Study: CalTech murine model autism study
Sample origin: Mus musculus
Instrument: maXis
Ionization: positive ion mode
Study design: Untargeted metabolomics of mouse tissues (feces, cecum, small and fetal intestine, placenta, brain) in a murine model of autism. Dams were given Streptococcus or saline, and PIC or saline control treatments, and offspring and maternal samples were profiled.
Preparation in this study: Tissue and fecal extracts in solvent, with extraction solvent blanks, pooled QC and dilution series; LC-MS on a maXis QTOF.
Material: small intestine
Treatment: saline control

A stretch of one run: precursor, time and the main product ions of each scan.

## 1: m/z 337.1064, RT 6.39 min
strong (>30%): 335.224 337.105
medium (5-30%): 109.108 147.041 151.008 179.113 179.977 205.964 285.257 291.142 313.174 317.118 319.284 331.018

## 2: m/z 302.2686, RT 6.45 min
strong (>30%): 106.086 241.220 302.272
medium (5-30%): 85.099 88.077 112.047 130.079 197.225 198.215 215.122 216.982 261.160 280.014 295.099

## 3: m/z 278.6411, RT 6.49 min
strong (>30%): 81.072 86.099 95.012 104.101 149.013 150.035 158.031 162.944 167.023 197.015 216.979 228.982 240.101 257.012

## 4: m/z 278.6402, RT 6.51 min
strong (>30%): 79.054 81.073 95.075 118.917 119.074 131.006 147.113 154.943 162.947 190.965 198.969 216.976 244.036 277.093

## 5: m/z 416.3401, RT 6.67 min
strong (>30%): 119.087 416.337
medium (5-30%): 145.052
weak (<5%): 86.033 91.054 121.102 183.958 241.026 270.217 272.850 395.016 395.108 396.998 408.735

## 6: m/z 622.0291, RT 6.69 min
strong (>30%): 622.030
medium (5-30%): 316.330 477.972 540.005 558.018
weak (<5%): 227.927 232.923 245.938 287.946 309.150 393.976 455.991 544.335 618.359

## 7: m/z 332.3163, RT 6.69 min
strong (>30%): 332.318
medium (5-30%): 122.066 122.079 149.060 293.136 330.238
weak (<5%): 102.058 105.035 118.089 185.993 199.115 211.053 263.086 290.013

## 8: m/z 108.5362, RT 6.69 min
strong (>30%): 87.002 99.002 104.037 105.028
medium (5-30%): 96.006

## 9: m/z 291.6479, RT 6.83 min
strong (>30%): 104.107 124.996 154.942 172.950 184.072 198.970 240.101 246.990
medium (5-30%): 88.037 112.993 136.933 190.962 249.011 258.039

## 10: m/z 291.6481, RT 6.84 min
strong (>30%): 136.929 172.953 184.073 240.097
medium (5-30%): 79.044 86.097 104.108 154.945 162.945 176.967 180.955 198.969 228.980 238.901

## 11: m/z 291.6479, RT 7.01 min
strong (>30%): 95.086 104.104 118.923 119.085 124.999 138.947 151.109 154.943 179.994 184.074 185.161 240.099 244.023 256.087

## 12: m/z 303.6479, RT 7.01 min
strong (>30%): 124.959 184.074 257.019 290.156
medium (5-30%): 111.079 136.924 172.955 190.961 238.979 244.023 274.911 280.161 289.139 296.114

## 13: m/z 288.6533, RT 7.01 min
strong (>30%): 104.108 113.060 118.077 139.003 154.941 184.074 226.929 240.028 240.102 254.029 256.133 265.134 269.161 278.017

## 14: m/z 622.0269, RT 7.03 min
strong (>30%): 622.028
medium (5-30%): 104.105 311.945 540.014
weak (<5%): 162.963 269.935 281.084 289.944 373.964 412.001 415.971 473.038 475.992 519.100

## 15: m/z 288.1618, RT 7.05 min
strong (>30%): 104.109 124.999 184.075 190.961 216.981 240.100 277.157 286.161
medium (5-30%): 136.931 180.953 267.803 268.150 276.887 278.154

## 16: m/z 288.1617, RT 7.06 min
strong (>30%): 184.073 240.099 277.154
medium (5-30%): 118.892 124.999 158.037 172.951 198.972 199.972 216.975 241.104 246.793 260.730 268.149

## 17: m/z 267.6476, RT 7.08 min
strong (>30%): 184.071 240.099
medium (5-30%): 86.093 104.104 149.014 166.061 180.960 185.147 189.999 198.966 210.971 212.122 241.104 260.156

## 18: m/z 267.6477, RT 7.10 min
strong (>30%): 184.072 240.099
medium (5-30%): 88.035 131.002 149.015 158.036 171.947 172.953 181.025 190.962 198.968 228.978 246.012 262.078

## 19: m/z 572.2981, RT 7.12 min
strong (>30%): 184.074 387.286 569.341 570.367
medium (5-30%): 98.984 104.109 106.045 173.022 313.264 417.295 467.205 554.299 555.289 570.267

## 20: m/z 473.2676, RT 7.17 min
strong (>30%): 313.274 433.232 449.199 467.208 473.264
medium (5-30%): 172.952 190.964 195.001 228.980 308.946 353.266 415.229 434.241 442.743

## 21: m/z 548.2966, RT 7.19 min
strong (>30%): 184.073 363.292 473.195 546.354 548.302
medium (5-30%): 88.039 104.106 125.003 173.024 271.252 289.253 377.289 474.193 530.293

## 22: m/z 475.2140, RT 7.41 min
strong (>30%): 339.291 475.212
medium (5-30%): 123.115 135.116 142.026 172.951 216.057 265.252 308.295 419.196 427.735 462.306 473.306
weak (<5%): 154.933

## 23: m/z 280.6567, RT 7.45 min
strong (>30%): 104.105 118.920 136.933 184.074 216.979
medium (5-30%): 112.990 139.034 149.013 154.944 167.021 167.046 190.963 198.968 258.044

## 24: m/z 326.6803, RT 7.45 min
strong (>30%): 184.076 281.165 290.163
medium (5-30%): 149.134 157.099 158.043 169.100 207.137 210.971 229.086 229.135 272.121 285.276 297.123

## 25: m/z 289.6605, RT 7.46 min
strong (>30%): 104.108 184.072 199.939 214.940 240.099 241.100 256.010 274.019
medium (5-30%): 86.097 104.092 167.007 223.989 252.950 265.250

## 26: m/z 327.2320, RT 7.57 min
strong (>30%): 327.234
medium (5-30%): 81.072 104.110 106.088 145.102 159.119 161.129 165.091 185.132 211.154 257.136 291.215 324.164 325.277

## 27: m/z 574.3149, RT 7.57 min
strong (>30%): 184.072 389.306 572.370 574.310
medium (5-30%): 104.110 106.049 131.085 260.051 301.035 390.304 433.912 469.271 556.221 556.287

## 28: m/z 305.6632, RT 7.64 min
strong (>30%): 79.057 95.086 104.107 105.104 118.922 131.004 163.141 184.075 239.726 241.072 249.035 290.093 291.121 297.156

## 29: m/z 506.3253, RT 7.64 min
strong (>30%): 365.309 506.321
medium (5-30%): 104.106 184.074 198.055 216.066 334.310 366.307 488.316
weak (<5%): 291.269 315.061 365.190 385.122 489.320

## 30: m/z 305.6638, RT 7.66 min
strong (>30%): 118.920 135.115 151.093 155.018 165.089 184.071 185.007 190.964 191.182 198.978 221.005 235.172 281.923 283.895

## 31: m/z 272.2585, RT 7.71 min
strong (>30%): 272.262
medium (5-30%): 90.053 105.075 172.114 176.973 177.054 185.116 214.161 238.122 242.179 243.194 244.257 247.129 254.250

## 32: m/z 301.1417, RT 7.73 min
strong (>30%): 301.143
medium (5-30%): 86.096 135.085 145.018 147.115 163.149 174.033 183.171 184.074 184.941 214.921 240.105 282.241 299.071

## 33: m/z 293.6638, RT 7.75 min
strong (>30%): 81.070 118.920 124.999 158.048 162.943 168.088 184.075 190.962 205.158 248.126 254.994 256.808 258.043 277.212

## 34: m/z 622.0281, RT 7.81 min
strong (>30%): 622.028
medium (5-30%): 184.072 245.937 352.943 393.969 413.983 477.993 540.006
weak (<5%): 209.224 227.931 329.958 352.287 558.011 619.363

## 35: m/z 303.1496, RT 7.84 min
strong (>30%): 88.040 122.022 136.933 154.945 172.953 190.965 193.028 228.977 237.135 246.986 261.144 269.838 270.153
medium (5-30%): 149.004

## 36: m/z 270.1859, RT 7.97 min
strong (>30%): 214.159 270.187
medium (5-30%): 186.125 212.147 215.161
weak (<5%): 123.117 157.089 172.110 186.936 199.145 214.112 230.134 251.833 257.089

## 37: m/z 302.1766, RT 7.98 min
strong (>30%): 88.042 136.934 184.074 240.100 291.170
medium (5-30%): 154.945 185.086 198.970 216.984 282.168 285.204 292.139 299.678 300.176

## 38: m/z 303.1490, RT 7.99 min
strong (>30%): 88.039 136.932 154.942 228.981 240.100 291.171 292.141 299.672
medium (5-30%): 172.951 184.075 190.962 246.986 300.181 301.146

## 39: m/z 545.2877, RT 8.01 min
strong (>30%): 106.048 184.074 341.306 461.272 477.228 495.236 545.287
medium (5-30%): 88.038 146.982 172.954 228.977 342.312 443.257 524.374

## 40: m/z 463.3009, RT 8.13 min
strong (>30%): 463.305
medium (5-30%): 183.041 337.273
weak (<5%): 127.016 155.009 184.048 184.075 186.068 201.062 210.094 263.240 338.272 418.509 445.277

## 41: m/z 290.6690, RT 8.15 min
strong (>30%): 116.984 118.922 121.101 123.080 125.003 154.938 156.879 184.074 185.078 187.050 210.969 240.097 262.033 287.928

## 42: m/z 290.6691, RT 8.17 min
strong (>30%): 86.085 86.097 95.085 104.108 112.992 136.928 156.186 167.045 180.940 184.074 201.866 214.928 256.009 289.149

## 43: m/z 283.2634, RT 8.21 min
strong (>30%): 85.100 153.131 265.255 266.254
medium (5-30%): 81.065 95.084 97.067 104.107 111.079 125.095 127.110 171.142 181.157 247.239

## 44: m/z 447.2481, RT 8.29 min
strong (>30%): 447.252
medium (5-30%): 134.981 313.272
weak (<5%): 269.239 314.274 339.095 367.077 417.491 420.194 427.203 429.831 438.801 444.751 445.244

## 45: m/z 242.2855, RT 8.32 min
strong (>30%): 242.287
medium (5-30%): 112.994 130.070 169.080 178.979 190.874 196.023 196.123 200.196 205.107 208.020 214.874
weak (<5%): 167.019 199.127

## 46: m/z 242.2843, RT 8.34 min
strong (>30%): 242.286
medium (5-30%): 150.944 179.005 183.971 186.962 196.112 197.118 204.977 209.976
weak (<5%): 171.033 184.925

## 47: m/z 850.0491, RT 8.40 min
strong (>30%): 807.997
medium (5-30%): 184.071 339.934 359.943 398.764 543.965 655.968 660.190 669.431 809.001 809.019 810.002 839.137 850.050

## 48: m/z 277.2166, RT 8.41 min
strong (>30%): 277.218
medium (5-30%): 79.053 95.084 121.100 123.117 135.120 149.133 163.144 176.154 181.118 192.909 213.993 241.193 259.223

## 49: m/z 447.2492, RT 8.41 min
strong (>30%): 182.081 447.251
medium (5-30%): 134.979 136.078 147.043 156.171 165.056 277.955 292.255 302.906 341.242 347.003 445.242 445.313

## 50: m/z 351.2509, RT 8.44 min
strong (>30%): 351.250
medium (5-30%): 349.176 349.240
weak (<5%): 95.964 118.002 176.921 184.078 223.057 224.966 311.193 331.194 334.189 343.287 348.746

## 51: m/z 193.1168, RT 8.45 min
strong (>30%): 81.062 135.045 135.981 137.965 149.010 151.940 152.973 167.003 168.007 168.976 193.116

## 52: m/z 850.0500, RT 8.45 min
strong (>30%): 807.999 850.051
medium (5-30%): 170.999 216.997 338.929 351.253 407.260 408.258 452.968 543.959 675.979 693.986 807.888 808.999

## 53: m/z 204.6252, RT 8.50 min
strong (>30%): 131.000 149.014 167.024 193.115
medium (5-30%): 111.080 113.095 123.111 154.977 184.023 184.110 185.037 193.092 194.117 202.120

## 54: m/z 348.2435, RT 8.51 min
strong (>30%): 311.191 348.240
medium (5-30%): 76.022 93.041 121.103 123.115 169.026 176.982 237.221 241.277 281.877 297.064 328.254 329.251

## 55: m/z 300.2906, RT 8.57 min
strong (>30%): 282.285 300.293
medium (5-30%): 81.071 95.082 137.135 151.015 231.978 256.108 260.126 263.239 276.131 280.998 285.162 294.962

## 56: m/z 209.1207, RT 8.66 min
strong (>30%): 149.013 209.120
medium (5-30%): 105.068 130.990 143.995 149.058 152.934 162.006 166.996 167.020 172.106 182.112 185.034 195.102

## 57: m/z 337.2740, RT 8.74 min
strong (>30%): 337.270
medium (5-30%): 83.087 97.097 118.920 134.055 158.024 174.940 198.127 229.079 243.923 247.097 250.119 257.897 320.270

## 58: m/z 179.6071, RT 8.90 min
strong (>30%): 168.099 177.104
medium (5-30%): 79.056 107.079 109.102 121.098 133.104 135.112 140.933 146.079 147.093 155.148 165.066 169.098

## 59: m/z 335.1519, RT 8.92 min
strong (>30%): 174.990 189.007 333.149 335.152
medium (5-30%): 140.984 157.014 169.018 191.033 203.023 205.023 215.020 243.056 279.084 317.179

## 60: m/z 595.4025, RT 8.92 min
strong (>30%): 317.179 335.190
medium (5-30%): 318.185 336.191
weak (<5%): 337.193 353.209 595.401

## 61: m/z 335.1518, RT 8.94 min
strong (>30%): 174.990 189.007 243.057 333.150 335.154
medium (5-30%): 157.014 187.004 200.999 203.021 225.042 279.086 280.088 317.176 333.207

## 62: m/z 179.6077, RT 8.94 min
strong (>30%): 168.096 177.105
medium (5-30%): 81.068 109.099 120.051 132.069 140.061 144.063 151.072 153.078 158.075 159.095 159.183 178.063

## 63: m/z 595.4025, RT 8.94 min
strong (>30%): 317.179 335.190
medium (5-30%): 318.178 336.191 595.408
weak (<5%): 162.133 321.173 337.202 344.174 353.202

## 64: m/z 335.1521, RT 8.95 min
strong (>30%): 188.998 317.186 333.154 335.157
medium (5-30%): 165.017 170.998 203.019 211.019 211.072 215.028 225.032 227.057 243.053 244.056

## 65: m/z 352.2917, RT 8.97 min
strong (>30%): 184.070 264.265 303.186 343.288
medium (5-30%): 83.084 239.234 245.218 263.241 265.278 310.187 335.200 343.182 343.788 350.273

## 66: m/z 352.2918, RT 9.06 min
strong (>30%): 184.073 264.267
medium (5-30%): 125.002 256.264 265.264 343.280 343.790
weak (<5%): 97.103 99.113 113.028 131.077 225.165 331.267 344.795

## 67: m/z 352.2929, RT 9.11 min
strong (>30%): 184.073 264.268 343.287
medium (5-30%): 86.095 111.048 124.998 239.235 256.266 265.240 265.265 294.966 344.294 350.263 350.758

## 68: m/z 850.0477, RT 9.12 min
strong (>30%): 807.999
medium (5-30%): 184.075 524.219 675.986 807.916 809.006 846.603 850.041
weak (<5%): 156.041 254.970 346.837 381.069 527.046 848.533

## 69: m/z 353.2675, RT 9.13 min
strong (>30%): 184.074 264.269 353.265
medium (5-30%): 125.000 193.086 197.094 265.275 266.274 338.337 343.291
weak (<5%): 167.179 186.083 259.122 308.135

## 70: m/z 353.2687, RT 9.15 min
strong (>30%): 184.073 264.269 353.265
medium (5-30%): 109.106 133.110 170.995 256.262 265.268 328.162 329.163 331.160 343.283 343.787 344.298

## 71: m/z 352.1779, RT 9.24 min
strong (>30%): 90.056 184.073 264.271 311.147 329.161 343.284
medium (5-30%): 86.094 125.000 174.991 256.258 311.186 327.168 331.144 350.273

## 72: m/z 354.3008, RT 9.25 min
strong (>30%): 90.054 184.073 264.269 329.166
medium (5-30%): 167.032 185.076 189.007 311.152 311.195 329.198 330.168 331.161 343.278 354.299

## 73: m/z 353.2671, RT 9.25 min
strong (>30%): 353.268
medium (5-30%): 184.073 264.271 329.163 343.286 343.788
weak (<5%): 90.054 189.005 191.006 256.261 311.135 331.222 351.234 351.256

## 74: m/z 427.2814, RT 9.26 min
strong (>30%): 427.283
medium (5-30%): 162.077 169.025 186.948 313.271 314.277 385.238 425.216
weak (<5%): 146.974 215.116 229.109 354.156 373.214 394.280

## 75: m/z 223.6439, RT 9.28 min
strong (>30%): 212.136
medium (5-30%): 81.074 116.971 149.006 156.038 159.958 167.025 174.108 177.959 184.101 202.107 203.134 212.087 212.803

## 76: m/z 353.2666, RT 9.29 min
strong (>30%): 353.266
medium (5-30%): 351.231
weak (<5%): 81.068 184.072 256.260 264.270 265.280 331.215 332.215 343.288 343.787 350.743 351.268 351.760

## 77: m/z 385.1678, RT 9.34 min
strong (>30%): 155.001 167.000 178.999 189.005 211.026 215.018 217.013 383.171 385.166
medium (5-30%): 142.980 174.989 181.015 223.018 229.039

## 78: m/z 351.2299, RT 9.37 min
strong (>30%): 184.075 264.271 351.230
medium (5-30%): 86.096 146.106 265.279 339.215 343.288 349.243
weak (<5%): 93.077 256.261 301.692 317.133 331.259

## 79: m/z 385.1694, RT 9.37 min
strong (>30%): 83.084 146.024 153.001 199.021 211.028 233.046 253.136 357.235 363.271 363.775 383.174 383.278 383.309 385.171

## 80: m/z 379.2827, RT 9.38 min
strong (>30%): 379.283
medium (5-30%): 376.779 377.277
weak (<5%): 121.032 131.001 187.009 208.142 253.131 268.173 271.232 339.223 340.216 343.207 369.235

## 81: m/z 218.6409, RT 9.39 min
strong (>30%): 131.002 149.011 167.026 207.133
medium (5-30%): 95.091 121.102 135.113 150.019 174.066 198.125 206.126 207.850 216.141 217.107

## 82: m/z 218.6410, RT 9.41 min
strong (>30%): 149.012 167.021 207.135
medium (5-30%): 79.053 97.097 111.120 127.056 133.001 137.922 152.021 167.994 193.047 201.117 217.097

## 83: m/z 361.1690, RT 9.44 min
strong (>30%): 189.007 359.170 361.165
medium (5-30%): 140.985 167.002 199.026 203.022 205.018 211.034 223.026 229.042 231.037 263.054 265.073

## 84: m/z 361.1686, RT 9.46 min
strong (>30%): 337.203 359.168 361.166
medium (5-30%): 140.987 155.000 167.036 174.992 207.036 219.000 223.026 225.046 243.038 249.044 263.059

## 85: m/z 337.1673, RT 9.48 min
strong (>30%): 337.166
medium (5-30%): 130.998 140.985 154.998 174.991 181.052 185.013 189.007 199.028 203.022 207.137 225.040 239.061 335.164

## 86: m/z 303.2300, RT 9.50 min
strong (>30%): 303.227
medium (5-30%): 93.101 131.086
weak (<5%): 81.068 91.050 119.085 139.074 161.136 163.150 167.112 221.150 257.243 259.247 275.126

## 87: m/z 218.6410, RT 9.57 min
strong (>30%): 149.011 207.133
medium (5-30%): 79.050 107.086 109.100 111.109 112.991 131.000 164.111 167.024 197.099 198.122 216.139 217.101

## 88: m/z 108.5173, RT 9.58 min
strong (>30%): 86.025 95.013 96.011 98.014 106.014

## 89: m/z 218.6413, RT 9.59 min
strong (>30%): 207.134 216.138
medium (5-30%): 81.070 83.086 97.103 121.103 131.001 139.114 149.014 163.151 166.163 187.121 198.137 217.105

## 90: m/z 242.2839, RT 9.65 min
strong (>30%): 242.287
medium (5-30%): 151.993 219.902 236.873
weak (<5%): 194.913

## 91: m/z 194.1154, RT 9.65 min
strong (>30%): 135.044 194.118
medium (5-30%): 136.050 137.066 154.051 154.992 167.068 167.992 168.997 170.962 188.998
weak (<5%): 150.986
